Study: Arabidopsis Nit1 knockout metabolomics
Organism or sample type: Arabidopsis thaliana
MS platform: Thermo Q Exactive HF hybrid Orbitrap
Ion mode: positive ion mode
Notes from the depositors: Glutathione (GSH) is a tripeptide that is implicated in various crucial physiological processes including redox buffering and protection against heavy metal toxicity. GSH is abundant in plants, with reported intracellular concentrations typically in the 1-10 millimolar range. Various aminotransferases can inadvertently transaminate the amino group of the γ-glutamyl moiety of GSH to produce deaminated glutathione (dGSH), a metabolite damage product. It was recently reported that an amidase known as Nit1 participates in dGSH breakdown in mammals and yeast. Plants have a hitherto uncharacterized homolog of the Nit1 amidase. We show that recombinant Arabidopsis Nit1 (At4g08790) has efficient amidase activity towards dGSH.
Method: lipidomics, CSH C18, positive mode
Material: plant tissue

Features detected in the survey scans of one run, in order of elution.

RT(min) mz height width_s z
10.73 545.509 7.6e6 3 1
10.74 149.024 4.1e7 4 1
10.76 141.001 4.3e6 35 -
10.88 149.024 4.2e7 6 -
10.91 149.024 4.0e7 3 -
10.95 869.835 1.7e7 4 1
10.96 874.790 6.9e6 4 1
11.03 149.024 4.3e7 3 1
11.05 545.509 5.6e6 4 1
11.05 818.777 4.9e6 4 1
11.08 149.024 4.3e7 3 -
11.15 545.509 1.0e7 3 1
11.20 149.024 5.7e7 7 1
11.20 301.142 1.7e7 136 1
11.20 413.267 4.5e6 25 1
11.24 149.024 4.9e7 5 -
11.29 367.337 1.4e7 3 1
11.29 722.683 5.1e6 3 1
11.33 149.024 4.8e7 4 -
11.41 149.024 4.7e7 4 -
11.46 149.024 4.4e7 2 1
11.55 149.024 4.4e7 2 -
11.60 141.001 4.5e6 52 -
11.67 369.352 1.1e9 4 1
11.67 724.698 3.6e8 5 1
11.67 729.653 2.1e7 7 -
11.67 1076.016 1.1e7 5 1
11.67 243.211 5.7e6 3 1
11.68 161.133 6.4e6 3 1
11.68 147.117 4.4e6 3 1
11.71 730.657 1.1e7 7 -
11.79 301.142 1.4e7 21 1
11.84 149.024 5.3e7 8 -
11.90 149.024 5.8e7 4 1
11.92 141.001 4.9e6 10 -
11.94 158.027 1.4e7 220 1
11.99 150.027 5.4e6 5 -
12.02 149.024 7.5e7 9 1
12.13 149.024 7.3e7 7 1
12.19 231.117 1.4e7 319 1
12.21 149.024 6.7e7 3 -
12.27 149.024 8.5e7 9 1
12.37 369.352 9.1e7 2 1
12.37 1045.007 2.8e7 2 1
12.37 1027.980 6.1e6 2 1
12.37 1049.962 4.9e6 3 1
12.37 659.635 4.5e6 2 1
12.38 150.027 7.3e6 4 -
12.38 478.390 4.9e6 46 1
12.38 131.163 4.2e6 3 -
12.42 215.093 2.4e7 432 -
12.44 149.024 7.4e7 5 1
12.44 131.163 4.3e6 5 -
12.48 149.024 8.0e7 2 -
12.49 131.163 4.7e6 5 -
12.52 214.090 2.3e8 400 -
12.52 141.001 4.7e6 42 -
12.52 149.024 9.3e7 2 1
12.52 205.086 2.3e7 59 -
12.53 216.086 1.0e7 400 -
12.57 279.160 1.4e8 58 1
12.57 149.024 8.8e7 7 1
12.57 391.285 2.4e7 51 1
12.57 366.265 1.2e7 42 1
12.64 131.163 4.4e6 7 1
12.68 130.159 5.1e7 60 1
12.69 301.142 1.8e7 11 1
12.69 228.105 7.4e6 24 -
12.70 226.952 8.1e6 2 1
12.72 186.058 4.1e7 3 1
